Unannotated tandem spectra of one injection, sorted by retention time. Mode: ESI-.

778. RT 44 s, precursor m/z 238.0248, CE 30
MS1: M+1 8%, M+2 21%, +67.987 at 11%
(150.893,14)
(180.066,100)
(202.048,5)
(219.927,4)
(238.025,12)

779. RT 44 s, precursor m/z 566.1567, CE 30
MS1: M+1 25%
(61.988,100)

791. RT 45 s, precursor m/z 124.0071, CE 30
(79.957,8)
(124.007,100)

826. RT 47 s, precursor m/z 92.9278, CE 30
(44.998,1)
(47.002,1)
(92.928,100)

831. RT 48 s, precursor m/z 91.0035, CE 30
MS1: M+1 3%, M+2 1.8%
(44.998,100)

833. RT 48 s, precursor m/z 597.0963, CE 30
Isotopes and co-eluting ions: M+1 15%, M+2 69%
(92.928,100)

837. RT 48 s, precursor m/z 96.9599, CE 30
(78.959,3)
(96.960,100)

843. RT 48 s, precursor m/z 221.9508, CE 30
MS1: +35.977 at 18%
(80.965,3)
(134.919,100)
(154.013,3)
(154.062,9)
(157.989,12)
(221.951,45)

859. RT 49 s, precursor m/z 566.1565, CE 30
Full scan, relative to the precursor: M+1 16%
(61.988,100)

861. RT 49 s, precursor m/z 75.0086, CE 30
(72.993,2)
(75.009,100)

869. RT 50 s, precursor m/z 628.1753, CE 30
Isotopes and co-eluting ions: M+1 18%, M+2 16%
(124.007,100)
(592.048,3)

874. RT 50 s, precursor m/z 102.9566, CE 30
(44.998,4)
(57.034,3)
(59.014,100)
(74.025,3)
(102.957,5)

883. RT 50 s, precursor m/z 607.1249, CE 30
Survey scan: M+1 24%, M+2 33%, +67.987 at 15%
(89.024,3)
(102.957,100)
(103.003,22)
(179.056,5)
(279.024,4)
(323.096,3)
(503.159,19)
(525.138,4)
(561.118,6)

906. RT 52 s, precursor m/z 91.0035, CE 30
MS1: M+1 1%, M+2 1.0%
(44.998,100)

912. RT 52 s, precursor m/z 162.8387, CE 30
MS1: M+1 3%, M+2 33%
(59.014,1)
(91.055,1)
(162.839,100)

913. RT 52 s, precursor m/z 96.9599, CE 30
(78.959,3)
(96.960,100)

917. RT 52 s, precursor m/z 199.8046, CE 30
(74.007,43)
(80.965,87)
(112.937,14)
(120.012,32)
(136.007,100)
(162.839,11)
(164.836,11)
(199.805,26)

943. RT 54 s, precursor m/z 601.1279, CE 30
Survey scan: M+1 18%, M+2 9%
(96.922,3)
(96.960,100)

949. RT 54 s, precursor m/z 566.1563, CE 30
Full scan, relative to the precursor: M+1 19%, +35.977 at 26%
(61.988,100)

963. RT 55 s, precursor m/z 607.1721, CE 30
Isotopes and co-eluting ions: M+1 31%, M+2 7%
(102.957,38)
(103.003,100)
(503.162,7)

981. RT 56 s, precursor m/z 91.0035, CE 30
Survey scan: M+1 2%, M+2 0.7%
(44.998,100)

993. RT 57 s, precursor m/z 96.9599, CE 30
(78.959,1)
(96.960,100)

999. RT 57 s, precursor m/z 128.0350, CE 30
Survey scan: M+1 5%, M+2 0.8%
(84.045,1)
(128.035,100)

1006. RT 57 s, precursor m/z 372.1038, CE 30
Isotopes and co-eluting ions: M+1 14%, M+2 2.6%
(128.035,100)

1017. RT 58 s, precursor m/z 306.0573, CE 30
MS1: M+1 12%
(61.988,100)

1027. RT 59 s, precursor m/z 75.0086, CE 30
(47.014,1)
(72.993,1)
(75.009,100)

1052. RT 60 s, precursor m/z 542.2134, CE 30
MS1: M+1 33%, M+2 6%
(73.054,4)
(89.025,5)
(94.981,6)
(96.960,9)
(120.960,13)
(138.971,15)
(171.060,5)
(179.056,5)
(180.066,100)
(185.034,5)
(480.158,16)
(497.165,7)
(498.172,30)
(504.163,7)

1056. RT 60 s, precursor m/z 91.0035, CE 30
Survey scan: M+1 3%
(44.998,100)

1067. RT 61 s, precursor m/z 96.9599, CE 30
(78.959,1)
(96.960,100)

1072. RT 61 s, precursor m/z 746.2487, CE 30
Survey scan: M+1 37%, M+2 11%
(150.042,9)
(282.083,100)

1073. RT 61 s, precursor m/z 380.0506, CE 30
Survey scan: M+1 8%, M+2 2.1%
(96.960,100)

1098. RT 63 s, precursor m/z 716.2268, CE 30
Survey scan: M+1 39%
(267.073,100)

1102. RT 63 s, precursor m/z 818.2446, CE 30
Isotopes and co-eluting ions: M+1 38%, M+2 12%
(150.042,8)
(267.073,100)
(282.084,69)

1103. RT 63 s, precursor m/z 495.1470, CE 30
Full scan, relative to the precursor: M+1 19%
(135.031,11)
(267.073,100)

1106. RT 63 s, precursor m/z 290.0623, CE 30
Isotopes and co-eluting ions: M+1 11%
(61.988,100)
(120.960,4)
(128.035,6)
(138.970,3)
(200.056,5)
(229.017,55)

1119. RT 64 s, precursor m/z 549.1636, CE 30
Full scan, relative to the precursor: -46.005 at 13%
(89.024,7)
(101.024,3)
(150.042,36)
(161.045,3)
(179.056,15)
(221.066,5)
(266.089,8)
(267.073,13)
(282.084,100)
(503.161,11)

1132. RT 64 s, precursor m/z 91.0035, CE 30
(44.998,100)

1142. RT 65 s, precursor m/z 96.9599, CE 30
(78.959,1)
(96.960,100)

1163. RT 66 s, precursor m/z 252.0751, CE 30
(135.031,100)
(136.035,77)
(161.047,7)
(162.050,10)

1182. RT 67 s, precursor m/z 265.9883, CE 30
(150.042,100)
(176.057,10)
(219.983,38)
(237.993,5)

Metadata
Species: Mus musculus
Instrument: Thermo Orbitrap Exploris 120
Study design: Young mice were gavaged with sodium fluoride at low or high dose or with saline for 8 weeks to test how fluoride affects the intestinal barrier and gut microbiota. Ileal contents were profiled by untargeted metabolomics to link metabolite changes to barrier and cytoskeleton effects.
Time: 8 weeks
Material: ileal contents
Dose: 12 mg/kg
Treatment: sodium fluoride (gavage)
Extract: 80% methanol-water
Strain: C57BL/6J
Project: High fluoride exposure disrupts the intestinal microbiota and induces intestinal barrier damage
